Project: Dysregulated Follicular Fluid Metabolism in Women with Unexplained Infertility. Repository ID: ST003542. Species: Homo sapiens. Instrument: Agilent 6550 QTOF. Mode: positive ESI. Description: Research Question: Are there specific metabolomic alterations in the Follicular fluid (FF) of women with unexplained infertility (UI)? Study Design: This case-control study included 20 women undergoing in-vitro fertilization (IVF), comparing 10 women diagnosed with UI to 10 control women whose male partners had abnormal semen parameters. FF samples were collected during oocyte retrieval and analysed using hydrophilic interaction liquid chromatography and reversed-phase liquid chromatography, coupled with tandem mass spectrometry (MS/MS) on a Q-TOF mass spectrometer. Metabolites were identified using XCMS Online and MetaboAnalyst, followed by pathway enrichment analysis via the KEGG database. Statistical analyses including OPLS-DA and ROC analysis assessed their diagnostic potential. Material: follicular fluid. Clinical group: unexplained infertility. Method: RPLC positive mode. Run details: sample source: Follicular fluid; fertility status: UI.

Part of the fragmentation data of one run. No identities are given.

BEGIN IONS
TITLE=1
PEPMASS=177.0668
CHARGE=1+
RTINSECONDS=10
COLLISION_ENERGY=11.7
101.0161 385
102.0129 82
107.0409 171
117.9868 73
118.9902 80
119.0259 999
120.0277 51
121.0216 202
160.0343 47
160.0523 59
END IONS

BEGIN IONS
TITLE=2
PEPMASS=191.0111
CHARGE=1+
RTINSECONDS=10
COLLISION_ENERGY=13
114.9683 103
116.0248 163
131.9910 90
132.9012 106
132.9704 999
133.0403 216
133.9170 109
135.0438 98
148.9416 111
149.9428 115
END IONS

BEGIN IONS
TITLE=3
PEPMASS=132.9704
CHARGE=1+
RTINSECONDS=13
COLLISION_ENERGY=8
105.0316 631
106.0692 187
107.0439 879
107.0651 91
113.9627 517
126.9593 79
132.9682 999
END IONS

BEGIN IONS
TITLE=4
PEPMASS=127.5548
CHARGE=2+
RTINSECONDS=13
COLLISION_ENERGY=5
100.0490 308
107.0419 999
110.0074 214
111.0400 179
124.9634 331
129.0611 336
130.0441 149
130.1586 285
END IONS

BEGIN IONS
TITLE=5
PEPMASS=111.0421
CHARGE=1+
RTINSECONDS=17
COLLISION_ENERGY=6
110.0697 30
111.0421 999
111.0781 89
END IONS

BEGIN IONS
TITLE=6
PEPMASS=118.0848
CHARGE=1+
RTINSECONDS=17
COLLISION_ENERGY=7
103.0283 22
118.0837 999
END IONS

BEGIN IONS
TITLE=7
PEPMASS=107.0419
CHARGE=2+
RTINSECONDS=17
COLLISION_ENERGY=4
109.0744 999
111.0400 802
END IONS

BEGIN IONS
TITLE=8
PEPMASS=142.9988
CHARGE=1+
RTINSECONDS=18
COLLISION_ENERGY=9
100.0349 232
128.0112 999
END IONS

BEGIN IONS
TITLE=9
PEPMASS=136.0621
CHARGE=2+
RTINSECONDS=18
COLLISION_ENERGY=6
101.0166 394
103.9529 102
107.0450 640
107.0876 64
109.0744 169
115.0052 203
117.0688 333
119.0274 295
136.0594 999
138.0508 72
END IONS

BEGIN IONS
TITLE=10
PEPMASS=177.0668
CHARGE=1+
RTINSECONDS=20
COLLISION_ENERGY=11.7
101.0159 330
102.0093 41
107.0436 113
117.9878 80
118.9890 41
119.0259 999
119.9844 41
121.0227 131
160.0519 76
END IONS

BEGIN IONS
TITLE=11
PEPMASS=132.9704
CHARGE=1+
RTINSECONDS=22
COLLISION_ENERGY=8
100.9531 272
103.0527 301
105.0673 283
107.0470 397
107.0829 752
132.9683 999
END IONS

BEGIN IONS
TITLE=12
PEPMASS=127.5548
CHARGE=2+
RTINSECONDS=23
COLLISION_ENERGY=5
100.0384 259
107.0407 999
109.0373 287
109.0998 207
111.0400 180
112.1016 152
129.0648 188
129.0991 672
129.5083 180
130.1553 526
END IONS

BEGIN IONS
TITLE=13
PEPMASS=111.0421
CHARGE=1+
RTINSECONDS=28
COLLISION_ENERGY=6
111.0420 999
111.0785 98
END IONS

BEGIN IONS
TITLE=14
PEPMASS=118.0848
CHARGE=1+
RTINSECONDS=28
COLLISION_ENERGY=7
118.0618 32
118.0839 999
END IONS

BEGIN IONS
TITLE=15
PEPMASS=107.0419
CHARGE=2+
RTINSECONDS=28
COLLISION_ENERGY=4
105.0459 999
109.0601 532
109.0816 773
110.0568 558
END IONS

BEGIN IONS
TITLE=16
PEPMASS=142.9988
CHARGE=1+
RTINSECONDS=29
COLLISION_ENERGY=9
111.0426 161
114.9826 567
124.0350 999
126.0904 322
143.0006 480
END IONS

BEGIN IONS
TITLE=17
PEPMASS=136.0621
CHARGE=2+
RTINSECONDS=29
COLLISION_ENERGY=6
101.0161 115
107.0400 175
109.0598 63
119.0297 246
119.0551 73
120.0414 97
134.0311 204
136.0598 999
138.0534 265
END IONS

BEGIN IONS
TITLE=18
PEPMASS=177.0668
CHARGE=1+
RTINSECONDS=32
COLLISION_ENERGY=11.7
101.0161 536
102.0100 73
107.0434 49
114.9801 55
117.9912 41
118.9863 54
119.0260 999
120.0302 70
121.0212 189
177.0678 45
END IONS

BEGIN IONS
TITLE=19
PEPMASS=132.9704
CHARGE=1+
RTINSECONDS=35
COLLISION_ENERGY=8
107.0831 910
114.0176 691
114.9335 999
115.9482 640
132.9713 415
END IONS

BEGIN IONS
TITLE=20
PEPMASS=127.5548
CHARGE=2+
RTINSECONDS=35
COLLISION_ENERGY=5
107.5377 999
126.0167 715
129.3459 77
130.1551 219
130.3231 109
243.8083 679
END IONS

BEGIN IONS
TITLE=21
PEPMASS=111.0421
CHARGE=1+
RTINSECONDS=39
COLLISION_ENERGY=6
110.0550 10
111.0421 999
111.0788 138
END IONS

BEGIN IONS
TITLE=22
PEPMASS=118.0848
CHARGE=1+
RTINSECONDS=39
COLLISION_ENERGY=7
117.0214 9
118.0845 999
END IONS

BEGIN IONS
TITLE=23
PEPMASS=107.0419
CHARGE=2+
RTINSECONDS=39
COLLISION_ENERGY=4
109.0733 999
111.0438 856
END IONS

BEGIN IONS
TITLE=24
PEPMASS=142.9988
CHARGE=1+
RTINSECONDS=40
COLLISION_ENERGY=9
100.8923 999
142.9994 173
END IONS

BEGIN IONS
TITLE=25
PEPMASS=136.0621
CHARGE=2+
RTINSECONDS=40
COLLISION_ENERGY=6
107.0442 972
109.0744 295
113.0594 324
117.0483 152
118.9882 999
119.0251 815
137.9811 425
139.0470 505
END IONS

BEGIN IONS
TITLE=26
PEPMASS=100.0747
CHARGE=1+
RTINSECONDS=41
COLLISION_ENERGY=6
100.0176 171
100.0365 505
100.0815 999
100.2272 27
END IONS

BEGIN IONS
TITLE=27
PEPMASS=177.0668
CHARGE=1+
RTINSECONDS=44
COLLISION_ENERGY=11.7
101.0157 592
102.0122 81
107.0412 93
114.9824 46
119.0261 999
120.0254 47
121.0218 128
135.0519 53
142.0403 64
END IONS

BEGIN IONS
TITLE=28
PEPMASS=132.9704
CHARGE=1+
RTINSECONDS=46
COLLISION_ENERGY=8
103.0211 188
107.0470 377
113.9618 172
117.0687 331
120.0528 999
130.9776 298
END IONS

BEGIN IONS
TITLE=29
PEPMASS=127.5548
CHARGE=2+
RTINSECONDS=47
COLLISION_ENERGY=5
100.0739 505
107.0399 999
111.0432 558
129.0727 489
130.1591 354
END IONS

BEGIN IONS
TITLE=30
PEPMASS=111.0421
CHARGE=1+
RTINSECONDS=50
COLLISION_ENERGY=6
110.0576 18
111.0426 999
111.0784 37
END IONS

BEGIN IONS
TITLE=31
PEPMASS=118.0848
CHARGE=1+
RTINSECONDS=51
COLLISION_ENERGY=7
118.0847 999
END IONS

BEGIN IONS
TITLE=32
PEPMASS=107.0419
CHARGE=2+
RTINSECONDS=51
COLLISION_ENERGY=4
109.0744 999
END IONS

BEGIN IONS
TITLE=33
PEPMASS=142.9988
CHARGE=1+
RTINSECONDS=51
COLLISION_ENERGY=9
100.9531 815
103.9541 889
131.9581 999
END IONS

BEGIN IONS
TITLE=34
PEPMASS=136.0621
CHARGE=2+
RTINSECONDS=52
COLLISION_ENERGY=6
101.0163 198
107.0444 317
117.0689 91
119.0259 999
121.0392 62
136.0587 255
END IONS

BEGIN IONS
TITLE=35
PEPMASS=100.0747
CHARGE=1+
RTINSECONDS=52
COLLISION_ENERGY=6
100.0210 113
100.0354 156
100.0827 999
END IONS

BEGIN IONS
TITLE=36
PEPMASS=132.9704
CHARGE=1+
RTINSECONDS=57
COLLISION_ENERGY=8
107.0831 995
115.0036 999
115.0346 617
115.9615 961
119.0323 415
END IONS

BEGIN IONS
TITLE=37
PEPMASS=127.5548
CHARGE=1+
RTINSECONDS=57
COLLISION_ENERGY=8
100.0733 612
101.0300 134
110.0050 363
110.9706 999
111.0420 576
112.0957 302
112.9700 288
END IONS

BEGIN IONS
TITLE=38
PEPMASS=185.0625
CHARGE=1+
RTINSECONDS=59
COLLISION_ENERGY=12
127.0216 999
128.0209 215
129.0183 45
END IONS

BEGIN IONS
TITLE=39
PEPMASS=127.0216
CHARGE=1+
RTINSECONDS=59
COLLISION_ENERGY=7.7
100.0491 186
110.9703 117
111.0069 102
115.0051 76
127.0218 999
END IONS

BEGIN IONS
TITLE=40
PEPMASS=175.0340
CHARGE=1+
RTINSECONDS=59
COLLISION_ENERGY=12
116.0122 126
116.9933 999
117.9923 149
118.9903 184
133.9245 91
END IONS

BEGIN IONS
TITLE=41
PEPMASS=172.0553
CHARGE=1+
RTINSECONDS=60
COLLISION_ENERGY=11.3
112.9670 121
113.0415 48
113.9618 245
114.0144 999
114.9457 72
115.0154 259
129.9918 131
130.9765 196
131.9268 177
139.9851 65
END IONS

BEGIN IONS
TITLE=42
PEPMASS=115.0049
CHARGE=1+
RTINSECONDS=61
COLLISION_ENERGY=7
100.0292 527
115.0044 999
END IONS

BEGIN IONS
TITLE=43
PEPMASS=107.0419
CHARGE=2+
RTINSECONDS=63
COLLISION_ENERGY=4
108.0661 999
108.0776 660
END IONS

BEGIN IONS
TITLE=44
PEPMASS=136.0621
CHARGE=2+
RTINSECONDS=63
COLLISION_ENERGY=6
117.9899 256
138.0468 999
END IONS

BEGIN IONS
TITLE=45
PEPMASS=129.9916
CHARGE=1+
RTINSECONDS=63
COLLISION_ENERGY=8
130.1552 999
END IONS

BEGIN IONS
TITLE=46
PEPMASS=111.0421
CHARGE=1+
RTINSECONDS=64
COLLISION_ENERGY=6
111.0422 999
111.0769 106
END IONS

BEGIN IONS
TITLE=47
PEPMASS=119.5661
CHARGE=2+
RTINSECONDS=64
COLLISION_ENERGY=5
104.0675 225
118.0653 344
122.0801 999
END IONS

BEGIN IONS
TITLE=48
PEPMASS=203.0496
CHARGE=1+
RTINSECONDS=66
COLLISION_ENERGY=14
129.1291 13
158.0928 18
203.0493 999
END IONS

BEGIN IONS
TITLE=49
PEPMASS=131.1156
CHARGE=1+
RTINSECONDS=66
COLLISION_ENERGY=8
113.1046 22
129.1009 25
131.1156 999
END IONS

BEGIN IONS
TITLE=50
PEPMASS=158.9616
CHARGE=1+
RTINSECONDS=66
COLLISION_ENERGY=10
111.0731 855
112.0773 323
158.9599 999
END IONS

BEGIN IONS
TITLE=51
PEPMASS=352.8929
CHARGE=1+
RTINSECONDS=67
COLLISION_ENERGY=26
100.0733 229
119.9993 106
138.9033 153
148.9330 329
158.9614 999
217.1203 281
257.9412 128
351.1760 128
END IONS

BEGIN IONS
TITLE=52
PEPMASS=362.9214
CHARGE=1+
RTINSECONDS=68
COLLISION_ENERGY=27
145.1042 105
158.9618 999
173.0263 295
216.1155 215
361.1397 126
END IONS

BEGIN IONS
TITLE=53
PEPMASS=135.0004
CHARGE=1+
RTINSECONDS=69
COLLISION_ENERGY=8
119.0323 87
135.0002 999
END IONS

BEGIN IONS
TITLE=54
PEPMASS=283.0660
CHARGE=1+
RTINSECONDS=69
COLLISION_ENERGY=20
104.9888 7
150.0745 24
157.1306 8
162.0885 6
217.0859 14
219.1035 6
239.0398 8
283.0662 999
END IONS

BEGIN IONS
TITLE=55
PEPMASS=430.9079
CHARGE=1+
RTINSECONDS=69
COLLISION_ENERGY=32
135.0030 192
158.9612 999
159.0268 325
167.9949 177
169.9880 321
176.0334 210
176.0657 266
177.0236 208
209.0071 187
283.0690 480
END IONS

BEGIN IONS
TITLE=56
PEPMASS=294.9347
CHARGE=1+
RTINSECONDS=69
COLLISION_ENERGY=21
124.0734 834
158.9607 887
160.1292 834
161.0111 939
176.0611 407
212.1252 330
213.0647 504
218.1253 999
258.1239 601
278.1137 713
END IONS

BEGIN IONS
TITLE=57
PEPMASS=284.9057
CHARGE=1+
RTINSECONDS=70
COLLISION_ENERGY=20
149.0180 470
150.9756 227
157.1306 545
205.0048 347
210.1062 279
213.0214 314
217.0861 365
239.1011 430
268.1112 339
283.0627 999
END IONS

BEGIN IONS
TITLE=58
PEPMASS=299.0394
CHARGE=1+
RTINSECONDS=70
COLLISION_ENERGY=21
130.0451 21
151.0530 22
162.0489 21
169.0544 25
182.0353 33
227.0957 48
239.1008 128
240.0220 26
241.1059 20
299.0395 999
END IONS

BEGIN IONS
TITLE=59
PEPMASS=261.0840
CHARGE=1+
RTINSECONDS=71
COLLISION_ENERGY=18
100.0737 28
112.0977 10
128.0910 8
131.1149 13
143.1152 16
157.1310 135
158.1332 12
174.0158 35
203.0494 16
261.0839 999
END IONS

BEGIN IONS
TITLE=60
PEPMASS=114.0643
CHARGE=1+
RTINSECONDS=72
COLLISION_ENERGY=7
113.0194 8
114.0644 999
END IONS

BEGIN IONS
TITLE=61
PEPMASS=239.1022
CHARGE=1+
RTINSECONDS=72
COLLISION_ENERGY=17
100.0739 17
112.0971 56
128.0911 18
131.1158 260
143.1139 23
152.0351 60
164.0347 30
192.0537 19
221.0897 14
239.1026 999
END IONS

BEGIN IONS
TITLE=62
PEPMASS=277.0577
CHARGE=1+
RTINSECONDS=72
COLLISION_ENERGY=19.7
104.0053 62
144.0987 97
176.0616 122
191.1012 76
210.0460 49
216.1205 103
230.1291 134
231.1384 156
261.0812 90
277.0569 999
END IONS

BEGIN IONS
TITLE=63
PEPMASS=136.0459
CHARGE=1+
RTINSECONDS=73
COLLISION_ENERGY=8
119.0340 115
136.0451 999
END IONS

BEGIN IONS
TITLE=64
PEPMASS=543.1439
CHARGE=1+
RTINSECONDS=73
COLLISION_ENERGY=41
283.0659 999
END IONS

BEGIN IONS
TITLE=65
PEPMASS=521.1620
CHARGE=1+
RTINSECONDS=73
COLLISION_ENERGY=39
261.0851 63
283.0659 999
284.0694 81
END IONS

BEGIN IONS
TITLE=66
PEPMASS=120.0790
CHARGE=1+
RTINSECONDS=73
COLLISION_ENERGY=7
102.0476 7
103.0524 184
120.0788 999
END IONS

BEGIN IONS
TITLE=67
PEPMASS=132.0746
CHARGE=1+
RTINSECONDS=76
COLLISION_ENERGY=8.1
104.0524 10
114.0626 22
115.0486 49
117.0572 34
132.0744 999
END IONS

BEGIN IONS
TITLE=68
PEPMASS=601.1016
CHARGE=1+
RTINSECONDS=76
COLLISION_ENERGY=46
283.0656 999
END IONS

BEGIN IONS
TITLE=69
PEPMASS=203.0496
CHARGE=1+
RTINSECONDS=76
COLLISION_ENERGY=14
100.0735 532
116.0645 162
116.9710 154
118.0634 218
128.0677 145
146.0564 575
169.1365 160
187.1155 155
188.0664 236
203.0493 999
END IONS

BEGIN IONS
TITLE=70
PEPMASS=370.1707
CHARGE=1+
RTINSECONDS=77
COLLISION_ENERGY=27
114.0627 107
131.1145 157
132.0739 999
133.0757 46
133.0958 57
141.1328 53
213.0798 47
222.0952 46
239.1016 514
240.1084 54
END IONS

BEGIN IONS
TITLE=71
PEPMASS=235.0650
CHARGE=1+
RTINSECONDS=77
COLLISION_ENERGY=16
102.0898 510
111.0260 999
113.0204 688
118.9884 605
142.1195 670
160.1312 730
161.0137 451
176.0620 837
177.0611 454
220.0991 337
END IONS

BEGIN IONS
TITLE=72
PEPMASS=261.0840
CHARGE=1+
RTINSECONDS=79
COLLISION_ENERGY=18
100.0719 22
116.1041 15
128.0933 9
143.1131 31
157.1297 137
158.1338 35
174.0158 39
181.1294 13
259.2946 7
261.0841 999
END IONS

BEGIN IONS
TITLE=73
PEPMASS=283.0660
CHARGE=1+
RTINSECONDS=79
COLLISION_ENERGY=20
110.0678 8
139.9478 6
148.9755 8
150.0744 22
151.0750 10
152.9546 49
185.0548 12
197.0688 13
217.0873 11
283.0651 999
END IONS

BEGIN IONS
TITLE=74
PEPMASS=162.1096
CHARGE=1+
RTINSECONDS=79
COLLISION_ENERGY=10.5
102.0900 68
103.0367 235
162.1094 999
END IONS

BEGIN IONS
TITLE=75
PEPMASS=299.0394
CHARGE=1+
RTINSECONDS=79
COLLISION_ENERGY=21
134.0135 137
136.0592 111
160.0341 112
167.0638 118
183.0371 94
186.1092 153
263.0554 271
282.0901 139
283.0636 181
299.0383 999
END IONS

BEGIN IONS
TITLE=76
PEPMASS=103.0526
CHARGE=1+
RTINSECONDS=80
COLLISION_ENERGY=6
101.0348 45
103.0527 999
END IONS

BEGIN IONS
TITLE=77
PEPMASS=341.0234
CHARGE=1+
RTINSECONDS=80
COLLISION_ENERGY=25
283.0659 999
284.0674 51
END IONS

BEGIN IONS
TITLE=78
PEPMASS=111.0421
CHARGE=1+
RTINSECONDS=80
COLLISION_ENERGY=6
110.0698 114
111.0421 999
111.0792 74
END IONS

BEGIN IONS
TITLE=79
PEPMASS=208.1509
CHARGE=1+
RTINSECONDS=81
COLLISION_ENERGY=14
116.1056 66
120.0783 327
132.0986 137
146.1157 999
147.1176 106
149.0557 67
150.0526 65
150.1089 171
151.1137 112
208.1506 853
END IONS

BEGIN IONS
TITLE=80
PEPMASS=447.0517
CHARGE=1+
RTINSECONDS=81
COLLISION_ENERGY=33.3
114.0623 941
120.0757 780
168.0265 703
175.0321 671
175.0739 644
176.0627 883
261.0811 999
271.9253 855
283.0552 839
299.0302 669
END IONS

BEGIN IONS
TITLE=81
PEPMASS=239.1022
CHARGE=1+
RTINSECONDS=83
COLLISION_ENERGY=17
100.0732 17
112.0969 87
113.1058 16
128.0929 18
131.1156 240
136.0063 16
143.1154 36
152.0348 72
192.0526 16
239.1024 999
END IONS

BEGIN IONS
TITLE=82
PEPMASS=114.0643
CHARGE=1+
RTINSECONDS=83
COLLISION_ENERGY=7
113.0771 44
114.0641 999
114.1037 8
END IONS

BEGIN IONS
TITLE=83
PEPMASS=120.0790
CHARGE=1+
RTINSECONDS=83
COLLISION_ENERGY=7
102.0444 29
103.0531 146
104.0567 28
120.0787 999
END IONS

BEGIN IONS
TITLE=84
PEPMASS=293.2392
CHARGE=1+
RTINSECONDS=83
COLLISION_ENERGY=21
142.1200 162
160.1304 999
161.1337 63
END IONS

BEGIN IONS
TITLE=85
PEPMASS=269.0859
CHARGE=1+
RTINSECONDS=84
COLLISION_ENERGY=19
110.9718 436
118.9876 592
132.0774 511
136.0571 296
157.0569 223
158.1512 999
169.0845 265
192.9592 570
207.1333 314
261.0741 289
END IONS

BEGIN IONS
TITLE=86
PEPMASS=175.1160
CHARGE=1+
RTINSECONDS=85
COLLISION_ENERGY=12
103.0307 71
116.0685 238
116.9939 117
119.0257 170
130.0638 73
130.0930 222
134.0577 77
158.0605 999
159.0616 148
175.1161 489
END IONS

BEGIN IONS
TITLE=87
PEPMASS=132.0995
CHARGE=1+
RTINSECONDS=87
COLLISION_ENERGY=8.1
104.0557 40
105.0655 28
112.9639 27
113.1045 56
113.9622 98
117.0545 105
132.0981 999
END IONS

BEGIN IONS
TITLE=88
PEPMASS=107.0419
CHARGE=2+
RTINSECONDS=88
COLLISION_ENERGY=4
103.0512 539
109.0743 999
110.0667 214
END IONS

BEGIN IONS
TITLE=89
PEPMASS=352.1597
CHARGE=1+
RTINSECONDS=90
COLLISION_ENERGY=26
114.0635 999
116.0712 143
131.1154 463
164.9174 120
165.0201 100
168.0267 105
182.0417 107
239.1032 934
293.0199 168
303.1632 93
END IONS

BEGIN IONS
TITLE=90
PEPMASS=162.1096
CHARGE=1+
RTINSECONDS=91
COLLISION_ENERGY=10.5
102.0901 47
103.0372 231
162.1104 999
END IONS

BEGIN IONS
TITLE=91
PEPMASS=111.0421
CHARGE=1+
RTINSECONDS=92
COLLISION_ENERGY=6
110.0568 9
110.0746 12
111.0421 999
111.0776 136
111.1176 6
END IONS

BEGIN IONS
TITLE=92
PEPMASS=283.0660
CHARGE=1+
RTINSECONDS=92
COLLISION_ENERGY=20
110.0587 54
150.0740 137
167.9141 42
188.0007 60
225.0323 53
239.0410 51
241.0595 44
247.0875 56
263.0600 47
283.0653 999
END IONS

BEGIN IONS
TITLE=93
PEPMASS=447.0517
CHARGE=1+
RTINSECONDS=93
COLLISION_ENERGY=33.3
124.0347 646
125.0551 610
133.9855 643
158.0010 981
164.9172 579
166.0685 572
202.0480 999
221.0532 842
278.0563 598
299.0304 707
END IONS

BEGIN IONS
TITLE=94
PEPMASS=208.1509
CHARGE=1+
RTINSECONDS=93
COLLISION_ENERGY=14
111.0436 89
119.0258 98
120.0786 93
132.0416 130
146.1150 921
147.1185 97
148.9418 254
150.1090 156
191.0641 82
208.1516 999
END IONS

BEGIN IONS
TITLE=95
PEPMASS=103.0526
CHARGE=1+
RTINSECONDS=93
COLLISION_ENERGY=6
102.0443 25
102.0897 560
102.1253 21
103.0525 999
103.0939 59
END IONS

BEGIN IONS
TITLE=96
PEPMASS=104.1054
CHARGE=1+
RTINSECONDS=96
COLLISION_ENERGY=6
103.0526 29
104.0562 16
104.0666 20
104.1053 999
END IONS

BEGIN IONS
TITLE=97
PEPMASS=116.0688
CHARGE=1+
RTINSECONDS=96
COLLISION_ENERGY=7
115.0722 79
115.0911 70
115.1210 106
115.9520 20
116.0466 121
116.0684 999
116.1040 151
END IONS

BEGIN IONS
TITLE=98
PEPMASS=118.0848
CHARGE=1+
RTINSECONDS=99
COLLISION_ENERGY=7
103.0513 23
118.0846 999
END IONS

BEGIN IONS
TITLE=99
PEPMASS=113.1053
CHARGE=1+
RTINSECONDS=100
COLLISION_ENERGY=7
112.0432 77
112.0739 64
113.1051 999
113.5829 26
END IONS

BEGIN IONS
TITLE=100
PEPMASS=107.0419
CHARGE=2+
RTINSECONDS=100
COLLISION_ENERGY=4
109.0493 663
109.0744 999
110.0659 238
END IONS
